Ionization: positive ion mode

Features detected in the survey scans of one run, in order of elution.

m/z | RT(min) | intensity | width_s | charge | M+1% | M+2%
340.356 | 7.98 | 7.4e3 | 4 | - | - | -
558.384 | 7.98 | 5.0e3 | 2 | - | - | -
217.107 | 8.00 | 6.9e3 | 2 | - | - | -
677.548 | 8.00 | 5.0e3 | 13 | - | - | -
678.510 | 8.00 | 4.4e3 | 3 | 1 | 44 | -
125.986 | 8.01 | 2.8e4 | 1 | - | - | -
241.883 | 8.01 | 8.6e3 | 3 | - | - | -
393.211 | 8.01 | 8.6e3 | 1 | - | - | -
256.263 | 8.01 | 8.6e3 | 2 | - | - | -
389.197 | 8.01 | 2.3e4 | 3 | 1 | 21 | 36
377.242 | 8.01 | 2.2e4 | 3 | 1 | 22 | -
564.339 | 8.01 | 1.3e4 | 3 | 1 | 28 | -
387.196 | 8.01 | 5.1e3 | 3 | - | - | -
760.863 | 8.02 | 1.3e4 | 12 | - | - | -
520.608 | 8.02 | 8.4e3 | 2 | - | - | -
731.525 | 8.02 | 8.2e3 | 3 | - | - | -
562.422 | 8.02 | 7.6e3 | 2 | 1 | 30 | -
475.313 | 8.02 | 4.8e3 | 4 | - | - | -
498.389 | 8.02 | 4.6e3 | 4 | - | - | -
499.315 | 8.02 | 4.5e3 | 3 | - | - | -
348.361 | 8.02 | 3.5e3 | 4 | - | - | -
746.591 | 8.02 | 1.9e4 | 32 | - | - | -
184.073 | 8.02 | 1.7e4 | 51 | - | - | -
540.339 | 8.02 | 9.9e3 | 4 | 1 | 23 | -
478.365 | 8.02 | 7.3e3 | 5 | 1 | 31 | -
731.539 | 8.02 | 6.8e3 | 5 | - | - | -
466.533 | 8.02 | 5.1e3 | 3 | 1 | 30 | -
422.299 | 8.03 | 4.5e3 | 6 | - | - | -
748.524 | 8.03 | 6.1e3 | 36 | 1 | 36 | -
540.534 | 8.04 | 2.1e4 | 3 | 1 | 34 | -
522.387 | 8.04 | 1.2e4 | 7 | - | - | -
111.020 | 8.04 | 4.6e3 | 29 | - | - | -
167.988 | 8.04 | 3.9e3 | 5 | - | - | -
560.405 | 8.04 | 2.9e4 | 5 | 1 | 30 | -
605.550 | 8.04 | 5.2e3 | 14 | - | - | -
544.369 | 8.05 | 6.0e3 | 6 | - | - | -
472.359 | 8.05 | 5.4e3 | 8 | - | - | -
229.142 | 8.06 | 7.7e3 | 2 | - | - | -
706.590 | 8.06 | 8.8e3 | 47 | - | - | -
329.271 | 8.07 | 3.5e3 | 11 | - | - | -
564.437 | 8.08 | 2.1e4 | 4 | 1 | 30 | -
586.420 | 8.08 | 1.3e4 | 3 | 1 | 34 | -
218.151 | 8.08 | 3.7e3 | 7 | - | - | -
395.220 | 8.09 | 2.1e4 | 3 | 1 | 22 | 39
835.653 | 8.09 | 3.6e3 | 2 | - | - | -
104.107 | 8.09 | 5.8e3 | 6 | - | - | -
893.556 | 8.09 | 3.9e3 | 12 | - | - | -
229.142 | 8.12 | 7.4e3 | 2 | - | - | -
339.183 | 8.13 | 1.4e4 | 4 | 1 | 21 | 34
522.385 | 8.13 | 3.5e3 | 3 | - | - | -
405.261 | 8.14 | 2.9e4 | 81 | - | - | -
798.537 | 8.14 | 2.2e4 | 22 | - | - | -
380.208 | 8.14 | 2.1e4 | 4 | 1 | 21 | 36
568.372 | 8.14 | 1.8e4 | 3 | 1 | 29 | 7
796.513 | 8.14 | 1.1e4 | 4 | - | - | -
339.289 | 8.14 | 1.0e4 | 11 | 1 | 23 | -
626.396 | 8.14 | 7.0e3 | 17 | 1 | 23 | -
824.548 | 8.14 | 4.4e3 | 10 | - | - | -
794.585 | 8.14 | 3.0e4 | 3 | 1 | 24 | -
780.831 | 8.14 | 3.0e4 | 3 | 1 | 6 | -
740.549 | 8.14 | 2.9e4 | 3 | - | - | -
792.582 | 8.14 | 2.8e4 | 3 | - | - | -
433.270 | 8.14 | 2.5e4 | 12 | 1 | 22 | -
802.534 | 8.14 | 2.3e4 | 3 | 1 | 27 | -
848.532 | 8.14 | 1.8e4 | 4 | 1 | 34 | -
741.543 | 8.14 | 1.4e4 | 3 | - | - | -
681.575 | 8.14 | 1.4e4 | 3 | 1 | 38 | -
700.490 | 8.14 | 1.3e4 | 3 | - | - | -
764.541 | 8.14 | 1.3e4 | 3 | 1 | 35 | -
783.072 | 8.14 | 1.1e4 | 2 | - | - | -
790.556 | 8.14 | 1.1e4 | 3 | 1 | 34 | -
725.830 | 8.14 | 9.0e3 | 2 | - | - | -
876.566 | 8.14 | 8.7e3 | 3 | 1 | 37 | -
721.474 | 8.14 | 8.1e3 | 2 | - | - | -
469.231 | 8.14 | 7.5e3 | 3 | - | - | -
666.477 | 8.14 | 7.4e3 | 5 | 1 | 46 | 29
808.867 | 8.14 | 7.0e3 | 2 | - | - | -
283.261 | 8.14 | 6.9e3 | 3 | - | - | -
836.610 | 8.14 | 6.8e3 | 3 | 1 | 35 | -
835.662 | 8.14 | 6.6e3 | 5 | - | - | -
820.517 | 8.14 | 6.5e3 | 5 | 1 | 39 | -
846.527 | 8.14 | 6.3e3 | 4 | 1 | 30 | -
816.579 | 8.14 | 5.8e3 | 4 | 1 | 26 | -
722.499 | 8.14 | 5.6e3 | 7 | - | - | -
872.536 | 8.14 | 5.3e3 | 3 | 1 | 30 | -
327.224 | 8.14 | 5.1e3 | 4 | - | - | -
745.479 | 8.14 | 4.8e3 | 3 | - | - | -
749.519 | 8.14 | 4.7e3 | 3 | - | - | -
437.197 | 8.14 | 4.6e3 | 3 | 1 | 27 | -
771.494 | 8.14 | 4.1e3 | 4 | - | - | -
577.519 | 8.14 | 4.0e3 | 5 | - | - | -
158.154 | 8.14 | 3.9e3 | 59 | - | - | -
818.598 | 8.14 | 3.8e3 | 3 | - | - | -
169.026 | 8.14 | 3.8e3 | 12 | - | - | -
362.237 | 8.14 | 3.5e3 | 37 | - | - | -
630.445 | 8.14 | 3.5e3 | 3 | - | - | -
701.558 | 8.15 | 2.9e4 | 14 | 1 | 46 | -
854.562 | 8.15 | 2.5e4 | 3 | 1 | 42 | -
834.593 | 8.15 | 1.8e4 | 3 | - | - | -
413.266 | 8.15 | 1.7e4 | 12 | - | - | -
742.545 | 8.15 | 1.4e4 | 4 | 1 | 43 | -
770.591 | 8.15 | 1.0e4 | 2 | - | - | -
856.576 | 8.15 | 1.0e4 | 3 | 1 | 29 | 21
301.075 | 8.15 | 9.7e3 | 7 | 1 | 19 | -
425.214 | 8.15 | 8.5e3 | 58 | 1 | 25 | -
378.207 | 8.15 | 7.3e3 | 2 | 1 | 26 | -
666.483 | 8.15 | 7.3e3 | 3 | 1 | 47 | 30
247.241 | 8.15 | 7.2e3 | 3 | 1 | 26 | -
283.265 | 8.15 | 6.2e3 | 2 | - | - | -
563.233 | 8.15 | 4.6e3 | 3 | - | - | -
738.510 | 8.15 | 3.5e3 | 5 | - | - | -
581.366 | 8.15 | 3.1e4 | 12 | 1 | 28 | 6
625.391 | 8.15 | 2.0e4 | 16 | - | - | -
651.565 | 8.15 | 9.7e3 | 3 | 1 | 38 | -
713.443 | 8.15 | 5.3e3 | 43 | - | - | -
799.541 | 8.15 | 5.2e3 | 27 | - | - | -
337.104 | 8.15 | 4.2e3 | 14 | - | - | -
599.501 | 8.15 | 3.9e3 | 11 | - | - | -
378.211 | 8.16 | 7.0e3 | 5 | - | - | -
305.156 | 8.16 | 4.3e3 | 25 | - | - | -
349.182 | 8.17 | 3.9e3 | 53 | - | - | -
248.059 | 8.17 | 3.5e3 | 4 | - | - | -
554.460 | 8.18 | 4.0e3 | 3 | 1 | 34 | -
383.203 | 8.19 | 1.0e4 | 25 | - | - | -
719.625 | 8.19 | 4.7e3 | 4 | 1 | 51 | -
590.455 | 8.20 | 7.2e3 | 5 | 1 | 37 | -
220.023 | 8.20 | 4.7e3 | 8 | - | - | -
612.436 | 8.20 | 4.4e3 | 5 | - | - | -
230.141 | 8.20 | 3.5e3 | 7 | - | - | -
590.450 | 8.21 | 7.5e3 | 3 | 1 | 36 | -
471.363 | 8.21 | 4.3e3 | 1 | - | - | -
762.587 | 8.21 | 1.9e4 | 2 | - | - | -
229.142 | 8.21 | 8.3e3 | 2 | - | - | -
136.021 | 8.21 | 5.9e3 | 169 | - | - | -
351.289 | 8.22 | 5.4e3 | 3 | - | - | -
421.232 | 8.22 | 3.5e3 | 29 | - | - | -
494.566 | 8.23 | 9.9e3 | 4 | 1 | 36 | -
451.315 | 8.23 | 6.8e3 | 3 | 1 | 29 | -
359.240 | 8.23 | 7.1e3 | 43 | - | - | -
279.092 | 8.24 | 2.1e4 | 36 | 1 | 20 | -
731.538 | 8.24 | 4.5e3 | 5 | - | - | -
163.096 | 8.25 | 3.5e3 | 3 | - | - | -
229.139 | 8.26 | 8.3e3 | 5 | - | - | -
472.362 | 8.26 | 6.4e3 | 23 | - | - | -
148.086 | 8.26 | 5.3e3 | 83 | - | - | -
731.525 | 8.26 | 3.9e3 | 6 | - | - | -
229.142 | 8.27 | 9.6e3 | 2 | - | - | -
354.285 | 8.27 | 7.3e3 | 84 | 1 | 22 | 18
236.073 | 8.27 | 7.1e3 | 6 | - | - | -
428.335 | 8.29 | 6.8e3 | 24 | - | - | -
610.574 | 8.29 | 4.6e3 | 4 | - | - | -
516.385 | 8.29 | 4.2e3 | 8 | - | - | -
734.566 | 8.30 | 4.5e3 | 21 | - | - | -
247.167 | 8.31 | 4.6e3 | 9 | - | - | -
568.424 | 8.31 | 3.8e3 | 3 | 1 | 50 | -
236.070 | 8.32 | 6.8e3 | 3 | - | - | -
357.137 | 8.34 | 7.4e3 | 82 | - | - | -
143.959 | 8.34 | 3.8e3 | 13 | - | - | -
516.392 | 8.34 | 3.5e3 | 4 | - | - | -
162.102 | 8.35 | 3.6e3 | 41 | - | - | -
305.159 | 8.35 | 3.7e3 | 8 | - | - | -
312.090 | 8.37 | 5.6e3 | 4 | - | - | -
341.302 | 8.37 | 5.3e3 | 3 | - | - | -
189.113 | 8.38 | 4.1e3 | 54 | - | - | -
359.241 | 8.39 | 6.9e3 | 27 | - | - | -
166.102 | 8.40 | 6.6e3 | 3 | - | - | -
220.026 | 8.41 | 5.2e3 | 4 | - | - | -
236.073 | 8.42 | 6.5e3 | 1 | - | - | -
149.082 | 8.42 | 5.1e3 | 51 | - | - | -
229.142 | 8.42 | 9.5e3 | 6 | - | - | -
220.023 | 8.43 | 4.9e3 | 7 | - | - | -
522.596 | 8.44 | 1.1e4 | 4 | 1 | 39 | -
162.102 | 8.44 | 3.7e3 | 51 | - | - | -
709.506 | 8.45 | 6.2e3 | 15 | 1 | 25 | -
776.585 | 8.45 | 3.9e3 | 2 | - | - | -
163.098 | 8.45 | 3.8e3 | 17 | - | - | -
663.451 | 8.46 | 1.6e4 | 8 | - | - | -
685.433 | 8.46 | 7.9e3 | 13 | 1 | 45 | -
138.102 | 8.47 | 6.4e3 | 47 | - | - | -
733.561 | 8.47 | 5.7e3 | 4 | - | - | -
693.490 | 8.48 | 8.0e3 | 4 | - | - | -
688.534 | 8.48 | 1.6e4 | 4 | 1 | 41 | 11
665.462 | 8.50 | 4.0e3 | 9 | - | - | -
727.574 | 8.50 | 4.0e3 | 8 | - | - | -
644.509 | 8.50 | 1.9e4 | 4 | 1 | 39 | 9
649.461 | 8.50 | 1.5e4 | 4 | 1 | 35 | 8
312.327 | 8.51 | 1.1e4 | 3 | - | - | -
280.098 | 8.51 | 8.3e3 | 5 | - | - | -
628.512 | 8.51 | 3.7e3 | 4 | 1 | 36 | -
561.411 | 8.52 | 2.9e4 | 4 | 1 | 30 | 6
605.438 | 8.52 | 2.7e4 | 3 | 1 | 25 | -
600.483 | 8.52 | 2.0e4 | 3 | 1 | 35 | 8
556.456 | 8.52 | 1.7e4 | 4 | 1 | 33 | -
517.386 | 8.52 | 2.2e4 | 4 | - | - | -
261.130 | 8.52 | 8.6e3 | 19 | - | - | -
473.359 | 8.52 | 8.1e3 | 4 | - | - | -
512.428 | 8.52 | 6.0e3 | 4 | 1 | 34 | -
540.461 | 8.52 | 5.9e3 | 4 | 1 | 37 | -
584.486 | 8.52 | 5.7e3 | 4 | 1 | 36 | -
471.331 | 8.52 | 3.6e3 | 22 | - | - | -
229.142 | 8.53 | 1.0e4 | 11 | - | - | -
217.104 | 8.57 | 9.2e3 | 43 | - | - | -
413.473 | 8.59 | 1.7e4 | 3 | 1 | 6 | -
429.239 | 8.59 | 6.5e3 | 3 | 1 | 26 | 17
149.023 | 8.60 | 1.3e4 | 4 | - | - | -
166.105 | 8.60 | 7.0e3 | 46 | - | - | -
280.095 | 8.60 | 3.5e3 | 11 | - | - | -
261.133 | 8.61 | 8.2e3 | 4 | - | - | -
248.055 | 8.64 | 4.6e3 | 47 | - | - | -
807.565 | 8.64 | 4.5e3 | 16 | - | - | -
234.040 | 8.65 | 2.0e4 | 150 | - | - | -
220.023 | 8.65 | 6.0e3 | 3 | - | - | -
425.213 | 8.65 | 7.2e3 | 26 | - | - | -
550.628 | 8.66 | 6.8e3 | 5 | 1 | 45 | -
220.026 | 8.66 | 5.7e3 | 5 | - | - | -
450.290 | 8.66 | 4.7e3 | 8 | - | - | -
459.303 | 8.66 | 6.9e3 | 2 | 1 | 33 | -
149.082 | 8.67 | 4.4e3 | 29 | - | - | -
504.359 | 8.67 | 3.8e3 | 4 | 1 | 30 | -
118.065 | 8.69 | 6.1e3 | 3 | - | - | -
229.142 | 8.75 | 7.6e3 | 7 | - | - | -
321.314 | 8.75 | 6.6e3 | 4 | 1 | 24 | -
220.026 | 8.77 | 5.6e3 | 10 | - | - | -
785.577 | 8.83 | 4.0e3 | 3 | - | - | -
312.326 | 8.84 | 1.2e4 | 4 | 1 | 22 | -
279.092 | 8.84 | 1.1e4 | 3 | 1 | 20 | -
229.139 | 8.86 | 6.2e3 | 8 | - | - | -
419.314 | 8.86 | 4.1e3 | 6 | 1 | 27 | -
444.330 | 8.86 | 4.0e3 | 75 | 1 | 37 | -
441.296 | 8.86 | 7.1e3 | 5 | - | - | -
220.023 | 8.87 | 5.7e3 | 5 | - | - | -
786.594 | 8.87 | 5.5e3 | 23 | - | - | -
236.073 | 8.87 | 4.0e3 | 3 | - | - | -
279.092 | 8.87 | 1.1e4 | 4 | - | - | -
520.509 | 8.89 | 5.6e3 | 8 | 1 | 42 | -
217.107 | 8.89 | 6.4e3 | 2 | - | - | -
220.026 | 8.89 | 5.5e3 | 25 | - | - | -
229.142 | 8.90 | 5.9e3 | 3 | - | - | -
733.547 | 8.91 | 3.7e3 | 4 | - | - | -
217.104 | 8.92 | 6.5e3 | 5 | - | - | -
405.263 | 8.98 | 6.2e3 | 3 | - | - | -
209.202 | 9.00 | 2.1e4 | 2 | - | - | -
312.329 | 9.00 | 1.1e4 | 2 | - | - | -
141.000 | 9.00 | 9.5e3 | 1 | - | - | -
167.993 | 9.00 | 7.8e3 | 2 | - | - | -
310.312 | 9.00 | 7.8e3 | 2 | - | - | -
318.930 | 9.00 | 5.7e3 | 3 | - | - | -
504.354 | 9.00 | 4.5e3 | 1 | - | - | -
808.577 | 9.02 | 3.9e3 | 22 | - | - | -
784.579 | 9.03 | 8.0e3 | 39 | - | - | -
733.554 | 9.03 | 4.6e3 | 48 | - | - | -
279.092 | 9.03 | 8.4e3 | 15 | - | - | -
806.563 | 9.05 | 3.6e3 | 16 | - | - | -
261.133 | 9.07 | 5.7e3 | 7 | - | - | -
338.344 | 9.16 | 3.5e3 | 6 | 1 | 24 | -
220.023 | 9.19 | 4.7e3 | 3 | - | - | -
217.104 | 9.21 | 6.8e3 | 2 | - | - | -
147.931 | 9.21 | 1.7e4 | 72 | 1 | 3 | -
279.096 | 9.23 | 8.2e3 | 1 | - | - | -
149.931 | 9.25 | 1.8e4 | 70 | - | - | -
786.601 | 9.25 | 3.9e3 | 2 | - | - | -
236.073 | 9.25 | 3.5e3 | 7 | - | - | -
229.142 | 9.26 | 5.9e3 | 3 | - | - | -
229.140 | 9.28 | 6.2e3 | 19 | - | - | -
220.023 | 9.29 | 5.0e3 | 6 | - | - | -
786.594 | 9.30 | 4.6e3 | 33 | - | - | -
761.585 | 9.30 | 6.3e3 | 29 | 1 | 27 | -
783.560 | 9.34 | 3.5e3 | 3 | - | - | -
532.387 | 9.38 | 4.9e3 | 2 | - | - | -
236.070 | 9.39 | 3.9e3 | 6 | - | - | -
493.312 | 9.39 | 8.7e3 | 27 | - | - | -
229.142 | 9.40 | 7.1e3 | 4 | - | - | -
488.352 | 9.40 | 4.1e3 | 3 | - | - | -
217.104 | 9.43 | 8.0e3 | 13 | - | - | -
783.572 | 9.43 | 3.8e3 | 3 | - | - | -
220.023 | 9.44 | 4.9e3 | 4 | - | - | -
429.371 | 9.45 | 8.5e3 | 3 | 1 | 30 | 6
229.142 | 9.48 | 6.9e3 | 2 | - | - | -
209.203 | 9.50 | 2.3e4 | 2 | - | - | -
284.296 | 9.50 | 2.1e4 | 3 | - | - | -
332.333 | 9.50 | 1.4e4 | 3 | - | - | -
141.000 | 9.50 | 1.0e4 | 1 | - | - | -
280.100 | 9.50 | 9.0e3 | 2 | - | - | -
167.993 | 9.50 | 6.7e3 | 2 | - | - | -
359.240 | 9.52 | 4.2e3 | 32 | 1 | 23 | -
158.027 | 9.54 | 4.0e3 | 56 | - | - | -
531.407 | 9.55 | 1.9e4 | 3 | - | - | -
532.391 | 9.55 | 8.4e3 | 6 | 1 | 35 | -
162.100 | 9.59 | 3.6e3 | 3 | - | - | -
279.092 | 9.64 | 9.8e3 | 20 | 1 | 21 | -
429.370 | 9.64 | 3.5e3 | 4 | - | - | -
359.243 | 9.78 | 3.6e3 | 2 | 1 | 23 | -
220.026 | 9.88 | 4.8e3 | 5 | 1 | 15 | -
738.546 | 9.91 | 3.5e3 | 4 | 1 | 47 | -
236.070 | 9.98 | 5.3e3 | 4 | - | - | -
216.917 | 10.00 | 2.7e4 | 2 | - | - | -
209.201 | 10.00 | 2.0e4 | 2 | - | - | -
393.213 | 10.00 | 8.7e3 | 1 | - | - | -
140.999 | 10.00 | 8.2e3 | 1 | - | - | -
316.933 | 10.00 | 7.9e3 | 3 | - | - | -
167.993 | 10.00 | 6.8e3 | 1 | - | - | -
310.313 | 10.00 | 5.7e3 | 2 | - | - | -
280.095 | 10.00 | 5.2e3 | 4 | - | - | -
359.240 | 10.01 | 5.8e3 | 41 | - | - | -
248.055 | 10.03 | 3.9e3 | 6 | 1 | 17 | -
620.436 | 10.04 | 3.7e3 | 31 | - | - | -
220.023 | 10.07 | 5.9e3 | 10 | 1 | 16 | -
163.098 | 10.07 | 3.8e3 | 53 | - | - | -
722.548 | 10.08 | 9.6e3 | 6 | 1 | 46 | -
488.357 | 10.09 | 4.9e3 | 55 | - | - | -
494.315 | 10.09 | 4.0e3 | 33 | - | - | -
236.070 | 10.10 | 6.5e3 | 6 | - | - | -
137.107 | 10.13 | 4.6e3 | 142 | - | - | -
247.170 | 10.14 | 3.5e3 | 3 | - | - | -
558.481 | 10.15 | 4.4e3 | 6 | 1 | 37 | -
226.948 | 10.18 | 4.5e3 | 2 | - | - | -
429.371 | 10.20 | 1.3e4 | 4 | - | - | -
430.377 | 10.20 | 8.8e3 | 6 | 1 | 26 | -
248.055 | 10.21 | 3.8e3 | 9 | 1 | 17 | -
450.290 | 10.23 | 4.0e3 | 59 | - | - | -
123.091 | 10.25 | 1.4e4 | 145 | - | - | -
220.023 | 10.25 | 5.6e3 | 9 | - | - | -
226.952 | 10.38 | 5.8e3 | 23 | - | - | -
236.070 | 10.39 | 6.6e3 | 18 | 1 | 15 | -
247.163 | 10.40 | 3.6e3 | 6 | - | - | -
488.358 | 10.44 | 3.9e3 | 12 | - | - | -
220.023 | 10.47 | 5.8e3 | 8 | 1 | 17 | 13
164.115 | 10.49 | 4.5e3 | 3 | - | - | -
284.298 | 10.50 | 2.3e4 | 2 | - | - | -
216.918 | 10.50 | 2.2e4 | 2 | - | - | -
312.330 | 10.50 | 1.2e4 | 2 | - | - | -
393.215 | 10.50 | 7.6e3 | 2 | - | - | -
167.993 | 10.50 | 7.6e3 | 2 | - | - | -
316.931 | 10.50 | 5.8e3 | 1 | - | - | -
111.090 | 10.51 | 2.1e4 | 4 | 1 | 7 | -
138.102 | 10.51 | 1.2e4 | 16 | - | - | -
150.102 | 10.51 | 8.8e3 | 7 | - | - | -
274.273 | 10.51 | 4.5e3 | 6 | - | - | -
724.567 | 10.51 | 3.5e3 | 6 | 1 | 55 | -
149.082 | 10.51 | 5.1e3 | 87 | - | - | -
109.076 | 10.52 | 7.5e3 | 145 | - | - | -
97.075 | 10.53 | 1.1e4 | 4 | - | - | -
198.184 | 10.55 | 3.0e4 | 5 | - | - | -
234.040 | 10.56 | 6.8e3 | 4 | - | - | -
450.287 | 10.56 | 1.4e4 | 4 | - | - | -
185.114 | 10.56 | 1.2e4 | 36 | 1 | 11 | -
488.356 | 10.57 | 4.6e3 | 5 | - | - | -
100.111 | 10.57 | 4.3e3 | 15 | - | - | -
338.340 | 10.57 | 4.2e3 | 8 | - | - | -
301.073 | 10.57 | 7.8e3 | 3 | - | - | -
447.901 | 10.57 | 6.5e3 | 3 | - | - | -
254.138 | 10.57 | 5.3e3 | 2 | - | - | -
361.234 | 10.58 | 2.2e4 | 3 | - | - | -
359.239 | 10.58 | 1.9e4 | 3 | 1 | 15 | -
145.263 | 10.58 | 1.8e4 | 1 | - | - | -
229.139 | 10.58 | 1.4e4 | 4 | - | - | -
121.965 | 10.58 | 1.3e4 | 2 | - | - | -
149.930 | 10.58 | 1.3e4 | 2 | - | - | -
326.875 | 10.58 | 7.2e3 | 3 | - | - | -
123.963 | 10.58 | 6.7e3 | 2 | - | - | -
425.213 | 10.58 | 6.1e3 | 3 | - | - | -
441.297 | 10.58 | 5.6e3 | 2 | - | - | -
62.930 | 10.58 | 4.3e3 | 2 | - | - | -
337.103 | 10.58 | 4.2e3 | 3 | - | - | -
118.121 | 10.58 | 2.8e4 | 5 | - | - | -
669.416 | 10.58 | 2.4e4 | 2 | 1 | 29 | -
217.104 | 10.58 | 2.0e4 | 4 | - | - | -
236.070 | 10.58 | 1.8e4 | 3 | - | - | -
148.085 | 10.58 | 1.5e4 | 3 | - | - | -
713.442 | 10.58 | 9.8e3 | 2 | 1 | 37 | -
532.384 | 10.58 | 9.2e3 | 4 | 1 | 31 | -
189.113 | 10.58 | 8.8e3 | 6 | - | - | -
204.123 | 10.58 | 6.7e3 | 3 | - | - | -
463.217 | 10.58 | 6.1e3 | 2 | - | - | -
162.102 | 10.58 | 5.9e3 | 16 | - | - | -
177.113 | 10.58 | 5.2e3 | 6 | - | - | -
190.107 | 10.58 | 4.1e3 | 15 | - | - | -
243.941 | 10.58 | 3.9e3 | 3 | - | - | -
881.751 | 10.58 | 3.5e3 | 2 | - | - | -
576.409 | 10.59 | 1.1e4 | 3 | - | - | -
620.435 | 10.59 | 8.3e3 | 3 | 1 | 38 | -
207.123 | 10.59 | 6.0e3 | 2 | - | - | -
664.465 | 10.59 | 5.6e3 | 2 | - | - | -
330.205 | 10.59 | 5.6e3 | 1 | - | - | -
783.072 | 10.59 | 2.5e4 | 1 | - | - | -
826.564 | 10.59 | 2.1e4 | 1 | - | - | -
437.234 | 10.59 | 1.7e4 | 2 | - | - | -
901.571 | 10.59 | 1.6e4 | 1 | - | - | -
309.089 | 10.59 | 1.2e4 | 1 | - | - | -
291.889 | 10.59 | 8.7e3 | 1 | - | - | -
213.112 | 10.59 | 4.9e3 | 2 | - | - | -
312.192 | 10.59 | 4.5e3 | 1 | - | - | -
816.583 | 10.60 | 1.8e4 | 2 | 1 | 43 | -
721.470 | 10.60 | 1.6e4 | 2 | - | - | -
858.587 | 10.60 | 1.5e4 | 2 | - | - | -
818.596 | 10.60 | 1.4e4 | 2 | - | - | -
729.519 | 10.60 | 1.3e4 | 2 | - | - | -
695.457 | 10.60 | 7.4e3 | 2 | - | - | -
859.609 | 10.60 | 6.0e3 | 2 | - | - | -
842.525 | 10.60 | 2.5e4 | 2 | - | - | -
